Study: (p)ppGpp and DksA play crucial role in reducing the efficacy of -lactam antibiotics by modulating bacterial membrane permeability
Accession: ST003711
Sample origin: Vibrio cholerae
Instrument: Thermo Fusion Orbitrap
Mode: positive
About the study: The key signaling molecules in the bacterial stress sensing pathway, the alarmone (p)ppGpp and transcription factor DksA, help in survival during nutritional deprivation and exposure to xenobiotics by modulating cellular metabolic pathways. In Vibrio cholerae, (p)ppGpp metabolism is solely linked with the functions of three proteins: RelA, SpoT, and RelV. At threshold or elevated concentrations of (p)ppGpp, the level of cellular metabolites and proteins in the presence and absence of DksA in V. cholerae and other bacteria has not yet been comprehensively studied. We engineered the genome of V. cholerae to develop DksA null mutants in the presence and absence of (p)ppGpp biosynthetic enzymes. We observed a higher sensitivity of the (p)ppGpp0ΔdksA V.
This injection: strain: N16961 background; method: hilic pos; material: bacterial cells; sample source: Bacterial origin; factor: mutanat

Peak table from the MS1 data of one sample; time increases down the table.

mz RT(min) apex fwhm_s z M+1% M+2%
790.452 7.37 2.6e4 7 - - -
273.167 7.37 2.4e4 21 - - -
784.894 7.37 2.3e4 9 - - -
892.922 7.37 2.3e4 11 - - -
555.000 7.37 2.3e4 9 - - -
702.892 7.37 2.0e4 11 - - -
640.940 7.40 4.1e4 9 - - -
502.971 7.40 4.0e4 11 - - -
328.954 7.40 3.9e4 11 - - -
404.973 7.40 3.8e4 11 - - -
598.990 7.40 3.7e4 7 - - -
492.960 7.40 3.6e4 9 - - -
791.899 7.43 4.6e4 9 - - -
660.907 7.43 4.0e4 12 - - -
516.967 7.43 4.0e4 11 - - -
816.926 7.43 3.8e4 9 - - -
570.917 7.43 3.0e4 12 - - -
187.019 7.43 2.7e4 9 - - -
105.003 7.43 2.5e4 12 - - -
698.417 7.43 2.4e4 9 - - -
162.951 7.43 2.3e4 14 - - -
318.937 7.43 2.1e4 12 - - -
296.918 7.48 2.9e4 5 - - -
226.931 7.48 2.8e4 5 - - -
262.982 7.48 2.1e4 7 - - -
186.912 7.48 2.0e4 7 - - -
284.889 7.48 1.8e4 11 - - -
308.850 7.51 4.2e4 7 - - -
146.926 7.51 3.8e4 9 - - -
258.936 7.51 2.0e4 5 - - -
348.843 7.51 1.8e4 7 - - -
324.882 7.51 9.8e3 7 - - -
244.871 7.51 9.1e3 7 - - -
268.902 7.51 9.0e3 11 - - -
216.171 7.51 8.7e3 43 - - -
286.868 7.51 8.1e3 7 - - -
131.118 7.54 4.0e4 85 - - -
242.879 7.54 3.3e4 9 - - -
324.824 7.54 2.7e4 12 - - -
218.917 7.54 1.7e4 11 - - -
306.858 7.54 1.7e4 9 - - -
202.886 7.54 1.6e4 7 - - -
310.848 7.54 1.6e4 7 - - -
282.897 7.54 1.5e4 9 - - -
348.869 7.54 1.4e4 11 - - -
244.876 7.54 1.1e4 9 - - -
364.817 7.54 9.8e3 9 - - -
368.806 7.54 8.8e3 5 - - -
470.807 7.54 8.4e3 9 - - -
262.842 7.54 7.9e3 11 - - -
430.789 7.54 7.1e3 9 - - -
340.856 7.54 6.5e3 9 - - -
80.954 7.54 6.5e3 12 - - -
268.864 7.54 5.8e3 14 - - -
466.765 7.54 5.3e3 7 - - -
266.866 7.57 3.8e4 12 - - -
200.894 7.57 2.8e4 19 - - -
258.853 7.57 2.1e4 16 - - -
316.811 7.57 1.6e4 12 - - -
344.266 7.57 1.6e4 51 - - -
260.845 7.57 1.4e4 11 - - -
326.822 7.57 1.2e4 11 - - -
318.808 7.57 1.1e4 14 - - -
382.783 7.57 1.0e4 11 - - -
234.891 7.57 1.0e4 27 - - -
296.306 7.57 9.4e3 39 - - -
203.085 7.57 7.7e3 9 - - -
544.740 7.57 7.4e3 7 - - -
408.807 7.57 6.8e3 9 - - -
366.822 7.57 6.8e3 18 - - -
242.905 7.57 6.7e3 9 - - -
386.825 7.57 6.0e3 7 - - -
376.767 7.57 5.8e3 9 - - -
424.781 7.57 5.3e3 19 - - -
434.313 7.57 5.2e3 85 - - -
136.062 7.60 4.7e4 316 - - -
96.922 7.60 2.3e4 69 - - -
340.798 7.60 1.6e4 25 - - -
300.863 7.60 1.2e4 12 - - -
415.212 7.60 1.1e4 138 - - -
260.850 7.60 9.0e3 16 - - -
486.781 7.60 8.0e3 12 - - -
322.832 7.60 7.9e3 11 - - -
336.774 7.60 7.7e3 18 - - -
194.873 7.60 7.3e3 11 - - -
148.657 7.60 7.2e3 57 - - -
548.781 7.60 5.8e3 14 - - -
284.838 7.60 5.8e3 16 - - -
169.037 7.60 5.4e3 105 - - -
400.754 7.60 5.3e3 18 - - -
328.866 7.60 5.2e3 9 - - -
148.060 7.60 5.2e3 64 - - -
460.757 7.60 5.2e3 14 - - -
170.129 7.60 4.8e3 23 - - -
202.180 7.63 1.4e4 259 - - -
276.819 7.63 1.3e4 25 - - -
334.777 7.63 1.1e4 11 - - -
175.133 7.63 8.6e3 43 - - -
278.816 7.63 8.3e3 27 - - -
433.242 7.63 6.0e3 117 - - -
238.863 7.63 5.4e3 16 - - -
247.165 7.63 5.1e3 39 - - -
320.316 7.63 4.2e3 74 - - -
122.081 7.66 4.5e4 55 - - -
299.198 7.66 3.5e4 135 - - -
216.868 7.66 1.7e4 128 - - -
180.904 7.66 1.6e4 34 - - -
127.123 7.66 1.2e4 60 - - -
98.919 7.66 9.0e3 67 - - -
111.055 7.66 8.9e3 66 - - -
342.796 7.66 8.8e3 23 - - -
316.837 7.66 8.2e3 44 - - -
210.847 7.66 7.6e3 39 - - -
298.871 7.66 6.5e3 32 - - -
440.755 7.66 5.6e3 7 - - -
202.892 7.66 5.5e3 16 - - -
562.711 7.66 5.2e3 16 - - -
305.252 7.66 5.1e3 12 - - -
203.223 7.69 3.7e4 562 - - -
218.860 7.69 1.3e4 23 - - -
358.980 7.69 1.2e4 216 - - -
398.757 7.69 7.1e3 14 - - -
318.816 7.69 6.5e3 50 - - -
268.805 7.69 6.1e3 21 - - -
382.796 7.69 5.7e3 27 - - -
536.687 7.69 4.8e3 19 - - -
576.688 7.69 4.6e3 30 - - -
586.738 7.69 4.6e3 14 - - -
474.687 7.69 4.5e3 19 - - -
282.840 7.72 2.3e4 27 - - -
294.790 7.72 1.2e4 46 - - -
356.772 7.72 1.1e4 50 - - -
352.748 7.72 1.1e4 27 - - -
217.107 7.72 9.6e3 39 - - -
334.783 7.72 8.7e3 32 - - -
348.070 7.72 7.8e3 25 - - -
195.123 7.72 7.4e3 16 - - -
356.830 7.72 5.5e3 19 - - -
580.729 7.72 5.3e3 46 - - -
476.731 7.72 4.9e3 35 - - -
478.729 7.72 4.8e3 23 - - -
162.900 7.75 2.4e4 46 - - -
274.827 7.75 1.8e4 39 - - -
292.793 7.75 1.8e4 50 - - -
332.785 7.75 1.1e4 30 - - -
270.803 7.75 7.4e3 27 - - -
564.755 7.75 7.2e3 18 - - -
392.749 7.75 6.4e3 18 - - -
426.681 7.75 6.0e3 44 - - -
376.775 7.75 6.0e3 23 - - -
466.140 7.75 5.5e3 43 - - -
502.755 7.75 5.3e3 43 - - -
602.711 7.75 5.3e3 21 - - -
344.840 7.75 4.9e3 14 - - -
330.766 7.75 4.8e3 43 - - -
406.718 7.75 4.6e3 23 - - -
402.799 7.75 4.6e3 30 - - -
380.817 7.75 4.5e3 9 - - -
526.432 7.75 4.3e3 19 - - -
196.878 7.78 2.1e4 105 - - -
394.289 7.78 1.9e4 188 - - -
366.725 7.78 1.1e4 58 - - -
276.824 7.78 8.0e3 30 - - -
418.773 7.78 5.5e3 35 - - -
416.728 7.78 5.5e3 39 - - -
74.097 7.81 3.7e4 41 - - -
85.076 7.81 1.3e4 101 - - -
376.260 7.81 1.3e4 161 - - -
350.751 7.81 1.2e4 28 - - -
138.938 7.81 1.1e4 35 - - -
138.066 7.81 1.0e4 81 - - -
414.731 7.81 6.5e3 39 - - -
390.770 7.81 5.6e3 30 - - -
578.685 7.81 5.5e3 28 - - -
98.071 7.81 5.3e3 57 - - -
141.139 7.81 4.7e3 7 - - -
312.795 7.81 4.7e3 11 - - -
298.814 7.84 1.5e4 248 - - -
231.099 7.84 1.5e4 296 - - -
152.888 7.84 8.0e3 73 - - -
556.703 7.84 6.9e3 28 - - -
344.735 7.84 4.5e3 37 - - -
155.143 7.84 4.4e3 23 - - -
158.922 7.87 1.1e4 64 - - -
348.759 7.87 1.1e4 46 - - -
284.779 7.87 8.7e3 55 - - -
118.094 7.87 7.2e3 214 - - -
358.770 7.87 6.4e3 51 - - -
227.223 7.87 5.5e3 60 - - -
221.154 7.87 4.5e3 66 - - -
254.837 7.90 7.3e3 32 - - -
394.347 7.90 6.9e3 55 - - -
394.746 7.90 6.5e3 50 - - -
328.769 7.90 6.2e3 46 - - -
592.662 7.90 4.7e3 27 - - -
270.810 7.93 9.2e3 103 - - -
350.757 7.93 7.1e3 85 - - -
406.743 7.93 5.8e3 28 - - -
314.845 7.93 4.8e3 18 - - -
466.682 7.93 4.6e3 28 - - -
